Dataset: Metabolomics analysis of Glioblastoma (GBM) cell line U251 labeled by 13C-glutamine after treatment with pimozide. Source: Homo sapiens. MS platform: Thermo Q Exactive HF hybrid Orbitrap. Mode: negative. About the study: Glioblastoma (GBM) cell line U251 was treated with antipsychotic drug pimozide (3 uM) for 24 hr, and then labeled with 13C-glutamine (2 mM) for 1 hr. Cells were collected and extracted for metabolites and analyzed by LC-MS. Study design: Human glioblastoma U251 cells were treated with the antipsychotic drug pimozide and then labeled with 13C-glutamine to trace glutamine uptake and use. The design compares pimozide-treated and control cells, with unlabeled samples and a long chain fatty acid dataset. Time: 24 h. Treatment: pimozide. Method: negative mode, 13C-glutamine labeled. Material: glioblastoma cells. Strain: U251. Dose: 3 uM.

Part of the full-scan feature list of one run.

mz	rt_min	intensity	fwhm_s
204.944	12.85	1.8e5	40
270.025	12.85	1.8e5	4
288.064	12.87	2.4e5	3
158.082	12.89	1.9e5	4
215.092	12.91	3.4e5	4
257.819	12.98	2.0e5	30
564.289	13.07	3.9e5	2
164.836	13.11	1.0e6	43
255.822	13.11	2.1e5	29
158.847	13.11	2.0e5	34
233.048	13.15	1.9e5	68
143.071	13.24	1.8e5	8
558.785	13.25	2.4e5	3
185.082	13.28	2.2e5	4
186.113	13.28	1.1e6	3
254.049	13.32	6.0e5	3
159.066	13.36	1.8e6	4
172.098	13.37	1.9e5	3
215.092	13.40	2.6e5	3
115.076	13.47	8.1e5	4
182.009	13.53	7.0e5	6
243.087	13.59	2.3e5	3
202.108	13.65	4.0e5	3
192.066	13.70	3.9e5	3
274.111	13.71	3.1e5	3
116.928	13.74	2.3e5	52
202.108	13.79	4.5e5	3
261.070	13.79	4.2e5	9
183.066	13.80	9.6e5	3
154.015	13.81	4.1e5	4
171.066	13.89	4.3e5	3
179.035	14.06	3.7e5	4
190.928	14.08	2.4e5	187
403.165	14.10	8.8e5	3
439.142	14.10	2.8e5	3
487.305	14.14	2.6e5	3
229.108	14.22	1.9e5	3
173.082	14.30	5.5e5	3
171.066	14.30	1.8e6	4
127.076	14.31	2.8e5	4
202.091	14.36	2.2e5	3
187.098	14.37	2.5e5	4
635.341	14.45	6.2e5	2
236.093	14.45	4.6e5	3
568.208	14.54	3.1e5	2
91.004	14.60	1.1e6	387
207.066	14.60	3.2e5	3
461.178	14.65	2.4e5	2
259.001	14.71	2.6e5	162
178.978	14.77	2.8e5	130
200.129	14.80	5.8e5	3
182.009	14.82	1.3e6	6
229.108	14.85	3.0e5	3
173.082	14.88	1.1e6	4
261.134	14.88	2.7e5	3
199.097	14.96	2.4e5	10
185.082	15.04	1.9e5	4
134.865	15.06	9.9e5	44
144.046	15.11	2.0e5	4
136.863	15.12	3.5e5	44
132.868	15.15	9.4e5	45
121.030	15.20	6.0e5	5
773.388	15.23	2.0e5	3
237.077	15.28	1.1e6	4
182.046	15.37	2.0e5	3
209.079	15.43	1.8e5	3
249.032	15.44	5.5e5	8
255.087	15.44	2.4e5	5
160.842	15.49	2.1e5	12
162.839	15.51	2.0e5	11
229.108	15.52	2.2e5	3
171.103	15.58	3.2e5	5
93.034	15.58	2.8e5	4
237.077	15.59	2.9e5	3
256.155	15.61	6.5e5	2
145.087	15.62	5.0e5	5
227.092	15.64	8.9e5	3
221.082	15.66	2.1e5	3
173.082	15.69	2.7e5	3
138.020	15.73	9.8e5	4
231.124	15.73	2.3e5	3
166.015	15.77	1.1e6	3
213.056	15.78	2.6e5	3
288.127	15.78	2.6e5	3
237.077	15.78	3.0e5	2
257.103	15.86	2.5e5	3
489.238	15.87	1.8e5	2
216.106	15.93	2.4e5	4
291.007	15.97	4.2e5	67
542.246	15.97	2.2e5	2
250.121	15.98	3.8e5	2
276.991	15.98	3.6e5	56
243.124	16.02	3.0e5	2
329.190	16.10	4.3e5	4
211.000	16.16	2.5e5	47
159.103	16.26	2.7e5	3
257.139	16.35	2.3e5	5
202.116	16.37	2.2e5	2
239.092	16.44	2.5e5	3
239.092	16.59	2.1e5	6
264.137	16.63	3.2e5	2
257.139	16.68	4.1e5	2
230.122	16.74	2.3e5	5
308.998	16.74	5.2e5	46
323.013	16.75	3.2e5	63
168.103	16.77	2.7e5	3
183.005	16.79	5.1e5	4
170.987	16.79	2.1e5	27
228.990	16.79	8.7e5	26
231.006	16.79	3.8e5	29
215.129	16.81	2.0e5	3
294.982	16.82	2.0e5	28
159.103	16.83	2.3e5	3
293.006	16.88	2.3e5	30
176.998	16.88	3.4e5	26
239.092	16.88	2.5e5	3
247.001	16.88	1.0e6	26
211.097	16.88	8.7e5	3
208.984	16.88	2.1e5	25
215.129	17.00	1.1e6	2
213.015	17.01	2.1e5	3
171.103	17.07	2.0e5	3
152.035	17.13	2.4e5	8
223.098	17.14	2.3e5	2
310.163	17.15	1.4e6	2
355.020	17.15	3.9e5	32
223.000	17.15	3.3e5	38
300.134	17.15	2.9e5	2
262.993	17.15	2.2e5	28
351.009	17.15	2.0e5	55
337.030	17.15	1.9e5	38
205.009	17.15	1.8e5	21
278.152	17.15	1.3e6	3
341.004	17.15	5.8e5	33
373.011	17.15	4.7e5	38
232.985	17.15	1.8e5	16
241.010	17.15	2.8e5	22
358.994	17.16	3.2e5	34
173.118	17.17	4.0e5	2
289.010	17.17	1.9e5	28
326.988	17.19	3.2e5	33
357.061	17.21	6.4e5	2
269.081	17.23	3.0e5	2
279.007	17.26	9.1e5	9
259.001	17.27	2.7e5	11
401.087	17.27	3.1e5	2
248.997	17.30	2.7e5	20
246.981	17.33	1.1e6	8
244.137	17.38	1.4e6	8
225.055	17.41	2.0e5	2
218.988	17.48	3.1e5	13
238.995	17.50	4.9e5	13
260.997	17.50	3.0e5	9
307.000	17.50	2.3e5	38
310.996	17.50	4.2e5	7
220.984	17.50	2.2e5	8
240.990	17.51	4.5e5	9
229.144	17.51	6.8e5	2
194.988	17.52	2.7e5	7
130.992	17.53	2.3e5	6
391.000	17.53	3.2e5	34
268.985	17.57	2.5e5	8
296.997	17.58	1.5e6	5
269.139	17.61	2.4e5	3
235.097	17.68	2.3e5	2
281.003	17.69	2.3e5	6
278.987	17.69	5.0e5	11
324.992	17.69	2.2e5	19
94.995	17.70	2.3e5	7
269.139	17.71	2.7e5	3
220.984	17.72	2.1e5	6
305.081	17.72	4.2e5	3
245.002	17.74	2.2e5	7
303.007	17.74	2.1e5	22
289.069	17.75	3.8e5	2
405.017	17.75	2.6e5	42
287.012	17.75	2.5e5	34
227.129	17.77	1.9e5	3
259.001	17.80	2.9e5	5
300.991	17.81	2.5e5	58
423.007	17.81	2.4e5	44
326.988	17.82	2.2e5	6
240.990	17.83	1.0e6	4
291.007	17.84	3.1e5	8
339.008	17.86	2.7e5	32
283.001	17.86	2.2e5	44
207.102	17.86	3.6e5	3
329.004	17.86	3.2e5	11
255.066	17.86	2.7e5	2
282.982	17.92	5.3e5	4
256.985	17.92	1.5e6	3
328.987	17.92	2.7e5	4
234.983	17.92	2.2e5	3
243.160	17.97	8.9e5	3
258.981	17.98	6.7e5	6
272.997	17.98	2.3e5	21
305.003	17.99	5.0e5	23
134.865	17.99	4.7e5	155
361.011	18.01	3.4e5	15
132.868	18.02	4.7e5	156
318.982	18.05	2.8e5	7
270.207	18.05	2.2e5	2
136.863	18.05	1.8e5	145
320.998	18.06	4.2e5	10
356.997	18.06	4.1e5	25
296.978	18.06	2.7e5	4
346.994	18.10	3.4e5	6
314.988	18.12	1.6e6	3
209.155	18.13	7.1e5	3
321.132	18.13	3.2e5	3
177.092	18.15	1.0e6	3
274.976	18.16	1.0e6	3
191.108	18.17	9.3e5	3
257.139	18.18	2.5e5	6
379.000	18.24	4.1e5	8
338.988	18.29	3.4e5	7
146.966	18.31	3.0e5	109
325.009	18.38	2.7e5	23
322.994	18.38	3.4e5	20
293.175	18.40	5.0e5	3
374.986	18.40	2.5e5	18
298.994	18.42	1.8e5	6
264.990	18.46	2.7e5	5
323.150	18.46	3.6e5	3
337.010	18.49	1.9e5	32
343.000	18.56	3.0e5	14
355.000	18.61	2.5e5	26
195.139	18.78	2.2e5	3
239.129	18.79	1.5e6	3
224.093	18.79	2.2e5	3
293.175	18.88	2.5e5	3
196.087	18.88	1.9e5	3
372.989	18.93	1.9e5	13
210.077	18.94	3.2e5	3
253.083	19.13	3.9e5	3
255.088	19.31	3.6e5	3
275.165	19.33	3.9e5	3
239.067	19.71	1.9e5	3
233.154	19.90	1.2e6	3
118.924	20.07	9.0e5	51
384.935	20.28	4.1e5	92
452.922	20.28	2.6e5	72
249.149	20.40	2.3e5	3
387.156	20.73	5.2e5	3
228.994	21.01	5.1e5	149
387.156	21.07	3.1e5	13
182.989	21.15	1.1e6	150
86.008	21.56	2.4e5	135
398.233	21.66	4.0e5	3
145.923	21.78	1.4e6	38
142.929	21.80	6.2e5	43
113.926	21.81	5.1e5	50
117.919	21.86	2.8e5	51
98.939	21.86	1.3e6	44
99.926	21.87	1.6e6	35
312.836	21.87	6.6e5	19
377.272	21.89	3.9e5	4
200.859	21.94	2.5e5	22
102.932	21.94	6.6e5	44
212.911	21.96	2.5e5	32
355.158	21.98	6.0e5	3
136.892	22.12	1.8e6	1
141.924	22.12	1.0e6	2
135.895	22.12	6.6e5	1
158.939	22.12	6.1e5	1
119.947	22.12	6.0e5	1
146.966	22.12	3.7e5	1
121.944	22.12	2.0e5	1
137.892	22.12	1.9e5	1
323.908	22.12	1.8e5	1
157.872	22.12	1.8e6	1
129.976	22.12	1.7e6	1
123.902	22.12	1.6e6	1
92.928	22.12	1.6e6	1
296.890	22.12	1.6e6	1
149.994	22.12	1.4e6	1
94.925	22.12	1.2e6	1
125.900	22.12	1.1e6	1
135.971	22.12	1.1e6	2
364.877	22.12	1.0e6	1
298.887	22.12	9.9e5	1
331.841	22.12	8.2e5	1
432.865	22.12	7.9e5	1
366.874	22.12	6.8e5	1
500.851	22.12	6.6e5	1
228.902	22.12	6.6e5	1
187.942	22.12	5.4e5	4
226.801	22.12	5.2e5	1
434.862	22.12	5.2e5	1
568.839	22.12	4.8e5	1
333.839	22.12	4.7e5	0
227.793	22.12	4.2e5	1
502.848	22.12	4.1e5	1
230.899	22.12	3.9e5	1
286.861	22.12	3.7e5	1
288.858	22.12	3.5e5	1
333.938	22.12	3.5e5	1
159.869	22.12	3.3e5	1
636.828	22.12	3.0e5	1
570.837	22.12	3.0e5	1
68.996	22.12	2.7e5	3
100.961	22.12	2.6e5	1
265.950	22.12	2.5e5	1
230.766	22.12	2.5e5	1
218.988	22.12	2.4e5	1
356.846	22.12	2.2e5	1
354.849	22.12	2.2e5	1
250.994	22.12	2.0e5	1
648.853	22.12	1.9e5	1
200.998	22.12	1.9e5	1
289.890	22.12	1.9e5	1
141.895	22.12	1.7e6	1
510.880	22.12	1.6e6	1
138.860	22.12	1.2e6	1
240.928	22.12	1.1e6	1
170.944	22.12	1.0e6	1
578.868	22.12	1.0e6	1
134.047	22.12	7.1e5	1
164.928	22.12	6.9e5	1
100.905	22.12	6.4e5	1
367.906	22.12	6.1e5	1
166.926	22.12	5.1e5	1
646.857	22.12	4.6e5	1
232.764	22.12	4.3e5	1
233.943	22.12	3.9e5	1
320.935	22.12	3.8e5	1
172.941	22.12	3.7e5	1
388.922	22.12	3.5e5	1
456.909	22.12	3.5e5	1
580.866	22.12	3.4e5	1
234.761	22.12	3.1e5	1
524.896	22.12	2.9e5	1
139.002	22.12	2.7e5	1
113.981	22.12	2.4e5	1
592.884	22.12	2.3e5	1
714.845	22.12	2.2e5	1
401.926	22.12	2.1e5	1
184.916	22.12	1.9e5	1
670.900	22.12	1.9e5	1
127.001	22.12	1.7e6	1
330.963	22.12	1.6e6	1
299.919	22.12	1.4e6	1
398.950	22.12	1.2e6	1
98.907	22.12	1.1e6	1
466.937	22.12	1.1e6	1
262.976	22.12	1.1e6	1
339.911	22.12	7.5e5	1
534.925	22.12	7.1e5	1
656.885	22.12	6.5e5	1
602.913	22.12	5.1e5	1
435.894	22.12	5.0e5	1
194.989	22.12	4.7e5	1
475.886	22.12	4.2e5	1
112.006	22.12	3.9e5	1
724.873	22.12	3.2e5	1
332.922	22.12	2.7e5	1
128.960	22.12	2.4e5	1
468.897	22.12	2.3e5	1
400.910	22.12	2.1e5	1
376.833	22.12	2.0e5	1
543.873	22.12	1.8e5	1
464.878	22.12	1.5e6	1
386.862	22.12	1.2e6	1
410.906	22.12	9.8e5	1
532.865	22.12	9.2e5	1
466.875	22.12	5.5e5	1
478.893	22.12	5.2e5	1
600.852	22.12	4.0e5	1
454.849	22.12	4.0e5	1
534.861	22.12	3.9e5	1
546.880	22.12	3.7e5	1
400.881	22.12	3.7e5	1
412.902	22.12	3.6e5	1
456.846	22.12	3.3e5	1
332.895	22.12	3.1e5	1
362.875	22.12	3.0e5	3
522.836	22.12	2.5e5	1
394.891	22.12	2.1e5	1
393.893	22.12	2.0e5	1
390.853	22.12	1.9e5	1
524.832	22.12	1.9e5	1
318.875	22.13	8.3e5	1
342.919	22.13	6.8e5	1
274.931	22.13	5.0e5	1
344.914	22.13	2.7e5	1
325.905	22.13	2.7e5	1
544.821	22.13	2.4e5	1
326.903	22.13	2.0e5	1
245.947	22.13	2.0e5	3
99.926	22.13	1.7e6	1
129.936	22.13	7.4e5	1
476.834	22.13	3.8e5	1
478.830	22.13	2.9e5	1
174.926	22.13	2.1e5	1
276.927	22.13	2.0e5	1
206.973	22.13	1.4e6	2
340.859	22.13	1.2e6	1
189.931	22.13	8.9e5	2
148.939	22.13	7.8e5	1
206.944	22.13	7.7e5	1
